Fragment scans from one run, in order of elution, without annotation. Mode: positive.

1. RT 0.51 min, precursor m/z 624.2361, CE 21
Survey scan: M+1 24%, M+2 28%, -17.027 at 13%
82.884 / 18,
103.998 / 17,
203.085 / 100,
221.085 / 30,
225.042 / 18,
394.254 / 19,
397.888 / 18,
431.031 / 18,
444.844 / 19,
624.234 / 56

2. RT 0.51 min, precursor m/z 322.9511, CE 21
52.045 / 16,
87.938 / 17,
97.025 / 15,
102.983 / 14,
103.016 / 20,
110.037 / 14,
184.221 / 14,
186.080 / 14,
203.085 / 100,
317.725 / 15

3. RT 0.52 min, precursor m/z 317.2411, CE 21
85.866 / 48,
100.099 / 39,
102.128 / 100,
119.075 / 45

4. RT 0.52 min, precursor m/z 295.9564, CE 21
90.977 / 64,
104.104 / 16,
125.107 / 46,
131.950 / 14,
148.923 / 15,
202.077 / 80,
207.186 / 100,
238.015 / 15,
260.158 / 14,
295.956 / 23

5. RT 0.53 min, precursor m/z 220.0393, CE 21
49.994 / 20,
78.054 / 18,
79.032 / 19,
122.159 / 21,
135.946 / 22,
150.128 / 21,
150.166 / 20,
175.210 / 24,
202.078 / 100,
203.083 / 30

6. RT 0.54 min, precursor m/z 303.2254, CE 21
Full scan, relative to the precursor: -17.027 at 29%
55.226 / 22,
55.823 / 26,
57.915 / 22,
80.753 / 21,
83.831 / 23,
102.128 / 52,
115.541 / 25,
120.200 / 22,
202.078 / 100,
291.589 / 22

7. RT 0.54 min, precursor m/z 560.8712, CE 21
70.950 / 15,
99.048 / 16,
112.942 / 19,
158.965 / 21,
202.077 / 100,
404.810 / 17

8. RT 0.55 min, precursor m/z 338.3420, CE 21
91.095 / 11,
109.863 / 11,
139.897 / 10,
140.010 / 10,
202.078 / 54,
220.253 / 10,
240.023 / 9,
306.053 / 11,
310.717 / 11,
338.342 / 100

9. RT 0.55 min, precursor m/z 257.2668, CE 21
117.028 / 7,
154.161 / 7,
171.938 / 7,
194.863 / 10,
200.892 / 7,
202.078 / 55,
203.083 / 7,
220.825 / 8,
220.839 / 7,
257.267 / 100

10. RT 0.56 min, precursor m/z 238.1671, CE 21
55.935 / 7,
56.085 / 6,
131.085 / 15,
132.089 / 21,
133.109 / 8,
202.077 / 42,
203.084 / 8,
238.167 / 100

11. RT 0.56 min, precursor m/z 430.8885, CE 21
69.064 / 20,
81.006 / 20,
98.984 / 29,
158.964 / 41,
202.078 / 100,
203.084 / 22,
274.824 / 21,
282.112 / 19,
320.917 / 19,
331.706 / 19

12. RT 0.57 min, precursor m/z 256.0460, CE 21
60.016 / 7,
95.864 / 8,
126.829 / 8,
194.009 / 55,
256.046 / 100

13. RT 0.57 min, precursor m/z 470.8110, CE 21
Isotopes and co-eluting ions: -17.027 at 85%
67.992 / 60,
103.138 / 53,
202.066 / 100,
297.744 / 61,
422.016 / 61

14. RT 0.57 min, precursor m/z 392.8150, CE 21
123.122 / 17,
149.023 / 95,
150.027 / 33,
167.034 / 17,
176.161 / 16,
203.085 / 100,
248.914 / 23,
302.818 / 15,
308.971 / 25,
385.064 / 18

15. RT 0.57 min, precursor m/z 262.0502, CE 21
81.111 / 98,
85.057 / 99,
155.163 / 86,
226.182 / 100

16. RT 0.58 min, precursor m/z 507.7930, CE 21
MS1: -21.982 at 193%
75.919 / 15,
171.040 / 18,
183.871 / 16,
191.203 / 15,
203.085 / 100,
330.846 / 19,
438.945 / 17,
457.260 / 16

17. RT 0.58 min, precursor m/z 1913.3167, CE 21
152.641 / 85,
163.197 / 87,
165.043 / 89,
176.711 / 90,
333.285 / 82,
454.247 / 82,
512.389 / 85,
676.041 / 91,
848.341 / 100,
1055.101 / 91

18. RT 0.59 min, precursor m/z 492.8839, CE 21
68.920 / 7,
102.128 / 100,
158.964 / 10,
203.086 / 41,
209.209 / 7,
216.967 / 7,
230.879 / 8,
414.147 / 9,
492.887 / 10

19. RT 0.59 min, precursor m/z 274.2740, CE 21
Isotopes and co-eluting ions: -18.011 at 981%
51.385 / 17,
63.259 / 19,
74.739 / 17,
125.469 / 16,
235.599 / 19,
240.501 / 17,
258.963 / 17,
274.274 / 100

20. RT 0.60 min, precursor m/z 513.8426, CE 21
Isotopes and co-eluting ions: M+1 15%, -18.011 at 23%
70.030 / 100,
103.002 / 74,
164.911 / 81,
256.717 / 88,
455.544 / 87

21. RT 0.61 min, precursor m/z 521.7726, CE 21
108.082 / 100,
260.222 / 78,
301.774 / 82,
319.869 / 86,
384.812 / 88

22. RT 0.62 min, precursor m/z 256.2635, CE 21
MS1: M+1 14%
89.995 / 1,
102.141 / 1,
119.061 / 2,
125.136 / 1,
165.090 / 1,
194.010 / 12,
242.890 / 1,
256.263 / 100

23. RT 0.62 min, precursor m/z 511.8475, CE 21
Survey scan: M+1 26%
83.062 / 21,
126.993 / 23,
164.828 / 22,
173.835 / 22,
203.085 / 100,
350.972 / 22

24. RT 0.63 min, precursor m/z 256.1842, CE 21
58.987 / 2,
60.086 / 2,
88.950 / 2,
194.009 / 10,
203.086 / 11,
212.087 / 2,
256.184 / 100

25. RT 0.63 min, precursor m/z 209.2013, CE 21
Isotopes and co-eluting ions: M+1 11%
58.949 / 2,
107.010 / 2,
139.023 / 2,
152.874 / 2,
177.005 / 2,
203.085 / 10,
209.201 / 100

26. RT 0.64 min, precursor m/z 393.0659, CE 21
149.023 / 36,
203.086 / 100,
248.915 / 19,
308.973 / 28,
313.658 / 14,
320.832 / 18,
393.064 / 46

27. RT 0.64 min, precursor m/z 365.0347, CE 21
57.047 / 40,
87.943 / 56,
129.018 / 47,
146.953 / 46,
150.190 / 52,
248.914 / 70,
277.329 / 46,
306.799 / 60,
322.257 / 62,
365.037 / 100

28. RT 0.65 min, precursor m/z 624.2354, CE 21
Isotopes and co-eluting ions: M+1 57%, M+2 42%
91.114 / 18,
160.194 / 18,
198.973 / 22,
203.085 / 100,
221.085 / 27,
225.043 / 21,
239.095 / 22,
295.104 / 28,
388.129 / 19,
624.235 / 53

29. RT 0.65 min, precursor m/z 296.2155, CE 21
71.951 / 5,
90.976 / 27,
93.957 / 5,
122.037 / 5,
125.107 / 22,
161.207 / 7,
161.934 / 5,
207.186 / 37,
234.268 / 5,
296.215 / 100

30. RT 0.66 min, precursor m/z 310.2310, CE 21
80.112 / 17,
89.059 / 20,
203.085 / 100,
207.186 / 42,
310.232 / 78

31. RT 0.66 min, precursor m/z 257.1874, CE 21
80.887 / 9,
96.944 / 10,
130.947 / 9,
168.164 / 11,
241.251 / 12,
257.188 / 100

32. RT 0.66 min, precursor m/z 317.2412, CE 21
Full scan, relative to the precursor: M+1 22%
102.128 / 63,
102.897 / 18,
203.085 / 100

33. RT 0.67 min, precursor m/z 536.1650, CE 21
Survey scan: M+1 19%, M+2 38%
281.052 / 28,
299.062 / 47,
361.060 / 29,
536.166 / 100

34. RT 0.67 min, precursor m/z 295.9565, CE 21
66.096 / 31,
90.977 / 100,
125.107 / 70,
207.186 / 99,
221.118 / 31,
267.073 / 30,
295.958 / 78

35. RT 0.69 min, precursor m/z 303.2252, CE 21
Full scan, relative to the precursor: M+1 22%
50.998 / 18,
69.060 / 16,
96.059 / 15,
101.975 / 14,
102.128 / 44,
203.085 / 100

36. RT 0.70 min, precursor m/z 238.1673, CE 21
72.956 / 7,
101.027 / 6,
131.086 / 17,
132.089 / 19,
184.156 / 6,
203.086 / 46,
238.167 / 100

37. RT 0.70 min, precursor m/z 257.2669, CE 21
64.999 / 8,
67.081 / 8,
71.997 / 8,
78.942 / 7,
104.046 / 8,
195.012 / 11,
202.066 / 13,
203.086 / 43,
257.267 / 100

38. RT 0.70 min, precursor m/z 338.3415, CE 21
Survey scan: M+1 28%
59.905 / 9,
67.045 / 9,
111.863 / 8,
112.032 / 11,
171.989 / 10,
203.085 / 61,
232.900 / 10,
301.108 / 10,
323.709 / 10,
338.342 / 100

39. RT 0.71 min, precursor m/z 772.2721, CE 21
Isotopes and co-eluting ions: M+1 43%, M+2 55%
189.953 / 20,
203.086 / 100,
403.087 / 22,
721.782 / 22,
732.790 / 21,
772.270 / 34

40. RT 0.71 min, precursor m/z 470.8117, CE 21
63.914 / 90,
168.802 / 89,
232.141 / 90,
242.006 / 100

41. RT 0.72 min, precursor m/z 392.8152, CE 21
52.077 / 14,
71.086 / 33,
149.023 / 100,
150.027 / 57,
165.793 / 15,
167.034 / 40,
202.065 / 25,
248.915 / 19,
260.857 / 14,
294.976 / 15

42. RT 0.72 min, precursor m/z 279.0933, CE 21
57.070 / 10,
123.902 / 11,
149.023 / 100,
167.034 / 24,
202.066 / 12,
269.760 / 9,
279.093 / 50

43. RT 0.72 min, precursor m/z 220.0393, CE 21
101.016 / 99,
109.881 / 91,
112.974 / 93,
179.079 / 100

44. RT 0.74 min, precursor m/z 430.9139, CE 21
98.984 / 23,
102.987 / 17,
105.875 / 18,
158.964 / 17,
165.045 / 17,
202.078 / 100,
222.800 / 19

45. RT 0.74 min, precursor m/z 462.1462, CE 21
202.077 / 100,
246.905 / 15,
291.145 / 14,
322.723 / 14,
447.987 / 15

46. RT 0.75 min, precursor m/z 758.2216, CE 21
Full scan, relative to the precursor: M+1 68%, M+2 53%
202.078 / 17,
221.084 / 7,
281.051 / 14,
299.062 / 21,
355.070 / 11,
359.029 / 11,
415.035 / 16,
429.089 / 16,
503.107 / 12,
758.221 / 100

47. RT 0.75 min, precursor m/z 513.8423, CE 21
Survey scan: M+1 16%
181.919 / 17,
202.078 / 100,
203.085 / 22,
319.801 / 19,
363.903 / 18,
425.724 / 17,
480.461 / 18

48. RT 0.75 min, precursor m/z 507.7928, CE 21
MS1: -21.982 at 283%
153.000 / 16,
202.078 / 100,
273.187 / 15,
330.843 / 23,
507.793 / 19

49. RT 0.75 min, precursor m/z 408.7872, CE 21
82.969 / 14,
103.094 / 13,
164.109 / 13,
202.078 / 100,
203.084 / 12,
318.792 / 24,
408.789 / 23

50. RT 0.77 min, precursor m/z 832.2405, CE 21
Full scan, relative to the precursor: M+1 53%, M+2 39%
202.078 / 34,
221.085 / 21,
239.095 / 11,
281.050 / 11,
299.062 / 25,
355.070 / 62,
359.027 / 7,
415.036 / 12,
690.198 / 7,
832.239 / 100

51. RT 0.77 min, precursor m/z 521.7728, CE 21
104.116 / 16,
202.078 / 100,
209.839 / 15,
330.845 / 19,
475.393 / 16

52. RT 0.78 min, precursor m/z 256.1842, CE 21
103.054 / 2,
176.975 / 2,
194.009 / 12,
234.954 / 2,
256.184 / 100

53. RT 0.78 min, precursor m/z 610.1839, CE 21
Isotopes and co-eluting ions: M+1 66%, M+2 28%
67.096 / 9,
73.047 / 13,
111.984 / 11,
203.085 / 64,
221.085 / 14,
239.094 / 9,
281.052 / 9,
355.070 / 72,
355.150 / 10,
610.183 / 100

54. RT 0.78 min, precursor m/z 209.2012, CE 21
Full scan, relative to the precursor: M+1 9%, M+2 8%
53.038 / 2,
57.087 / 2,
125.982 / 2,
145.917 / 2,
209.201 / 100

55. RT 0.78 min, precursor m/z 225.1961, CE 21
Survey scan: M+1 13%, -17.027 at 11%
100.112 / 3,
225.196 / 100

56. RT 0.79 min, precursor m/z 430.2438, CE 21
65.913 / 43,
69.974 / 46,
126.158 / 43,
156.898 / 41,
158.964 / 100,
163.896 / 42,
178.825 / 48,
334.163 / 44,
360.029 / 50,
430.243 / 92

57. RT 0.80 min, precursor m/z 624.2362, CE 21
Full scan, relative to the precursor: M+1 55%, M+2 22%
103.948 / 34,
125.981 / 30,
221.084 / 68,
259.172 / 37,
295.103 / 73,
299.738 / 32,
317.991 / 34,
369.121 / 37,
624.236 / 100

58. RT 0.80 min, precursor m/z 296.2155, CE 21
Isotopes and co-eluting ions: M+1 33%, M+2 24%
90.977 / 29,
111.064 / 6,
125.107 / 27,
158.122 / 7,
190.954 / 6,
203.085 / 55,
207.185 / 38,
217.116 / 7,
296.215 / 100

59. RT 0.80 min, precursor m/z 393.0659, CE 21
95.074 / 11,
98.090 / 12,
134.029 / 13,
149.024 / 24,
150.026 / 19,
203.085 / 100,
266.927 / 14,
294.154 / 14,
393.066 / 43

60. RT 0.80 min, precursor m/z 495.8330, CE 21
89.910 / 94,
90.979 / 99,
222.002 / 100,
248.306 / 94,
435.384 / 95

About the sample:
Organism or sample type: Homo sapiens; human cytomegalovirus
Acquired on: Thermo Orbitrap Exploris 240
Study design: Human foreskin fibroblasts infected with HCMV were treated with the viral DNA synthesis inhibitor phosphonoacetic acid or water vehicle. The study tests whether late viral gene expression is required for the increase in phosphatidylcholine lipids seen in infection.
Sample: time: 72 hours post infection; material: cultured primary fibroblast cells; dose: 100 ug/mL; strain: primary human foreskin fibroblasts (HFF); treatment: HCMV infection with phosphonoacetic acid; method: positive mode, reversed phase C18
Project: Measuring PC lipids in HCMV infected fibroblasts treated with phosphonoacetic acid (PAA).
